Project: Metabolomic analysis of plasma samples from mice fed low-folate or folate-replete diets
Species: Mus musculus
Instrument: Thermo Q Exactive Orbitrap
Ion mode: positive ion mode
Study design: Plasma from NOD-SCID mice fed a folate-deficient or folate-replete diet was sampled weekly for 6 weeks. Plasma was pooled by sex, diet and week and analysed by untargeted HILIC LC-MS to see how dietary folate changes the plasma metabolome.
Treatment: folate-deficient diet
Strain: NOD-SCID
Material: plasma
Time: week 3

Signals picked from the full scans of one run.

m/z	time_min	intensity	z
136.950	19.83	7.7e4	-
212.176	19.85	1.5e5	-
257.149	19.85	1.3e5	-
125.071	19.87	5.0e5	-
212.103	19.87	3.2e5	-
438.841	19.87	1.1e5	-
90.091	19.89	3.4e5	-
193.095	19.89	1.8e5	-
311.944	19.91	1.2e5	-
89.060	19.93	7.8e5	-
374.903	19.93	3.1e5	1
104.071	19.93	3.0e5	-
235.913	19.93	2.4e5	-
365.207	19.93	1.7e5	-
86.060	19.93	1.3e5	-
378.900	19.93	1.0e5	-
273.960	19.93	9.9e4	-
171.138	19.93	9.0e4	-
446.167	19.93	7.6e4	-
172.097	19.93	7.4e4	-
434.334	19.93	7.3e4	-
112.087	19.95	7.4e5	1
239.139	19.95	4.9e5	-
274.944	19.95	1.6e5	-
452.880	19.95	1.4e5	-
375.937	19.95	1.1e5	-
119.040	19.95	1.0e5	-
168.069	19.97	7.9e5	-
212.106	19.97	3.7e5	-
405.199	19.97	3.1e5	-
241.154	19.97	1.5e5	-
162.929	19.97	1.2e5	-
190.050	19.97	9.9e4	-
1089.908	26.96	7.3e4	-
1063.947	27.12	7.4e4	-
1089.910	27.16	7.6e4	-
1089.533	27.21	1.2e5	-
1085.645	27.29	1.0e5	-
1091.129	27.31	8.6e4	-
1090.514	27.32	8.9e4	-
1066.280	27.34	7.7e4	-
1064.417	27.40	7.6e4	-
1090.035	27.44	7.4e4	-
1076.034	27.44	7.5e4	-
1042.003	27.46	7.5e4	-
1092.281	27.47	1.5e5	-
1091.154	27.48	1.1e5	-
1094.901	27.48	9.5e4	-
1095.022	27.48	7.5e4	1
1089.155	27.48	1.6e5	2
1091.285	27.48	1.2e5	-
1092.778	27.48	1.1e5	-
1020.366	27.48	8.5e4	-
1053.156	27.48	7.2e4	-
1092.404	27.49	9.2e4	-
1089.907	27.49	2.0e5	-
1072.641	27.49	8.7e4	-
1081.693	27.49	8.0e4	-
1092.034	27.50	2.0e5	-
1089.532	27.50	2.5e5	-
1074.980	27.50	7.8e4	-
1049.601	27.50	7.6e4	-
1091.660	27.51	2.9e5	-
1091.785	27.51	2.5e5	-
1092.159	27.51	1.3e5	-
1038.124	27.51	9.6e4	-
1090.535	27.52	7.6e4	-
1058.131	27.52	7.4e4	-
1089.407	27.52	2.4e5	-
1097.771	27.52	7.8e4	-
1091.534	27.52	2.3e5	-
1046.560	27.52	7.5e4	-
1089.282	27.53	2.5e5	2
1041.671	27.53	8.1e4	-
1086.786	27.54	1.5e5	-
1091.409	27.54	1.7e5	2
1090.031	27.54	1.4e5	-
1036.915	27.54	1.0e5	-
1074.779	27.55	1.1e5	-
1048.181	27.55	9.0e4	-
1090.774	27.55	9.8e4	-
1094.655	27.55	8.1e4	-
1092.530	27.56	1.1e5	-
1092.658	27.56	1.0e5	-
1041.736	27.56	7.4e4	3
1060.541	27.56	7.3e4	-
1067.084	27.57	8.0e4	-
1090.153	27.57	8.7e4	-
1087.027	27.57	1.0e5	-
1095.281	27.57	7.6e4	-
1094.529	27.57	7.6e4	-
1028.056	27.58	9.4e4	-
1095.154	27.59	1.1e5	-
1041.670	27.59	8.6e4	-
1047.091	27.59	7.4e4	-
1073.750	27.60	8.7e4	-
1094.645	27.61	1.3e5	-
1059.690	27.61	9.5e4	-
1044.911	27.62	7.5e4	-
1014.972	27.62	7.2e4	-
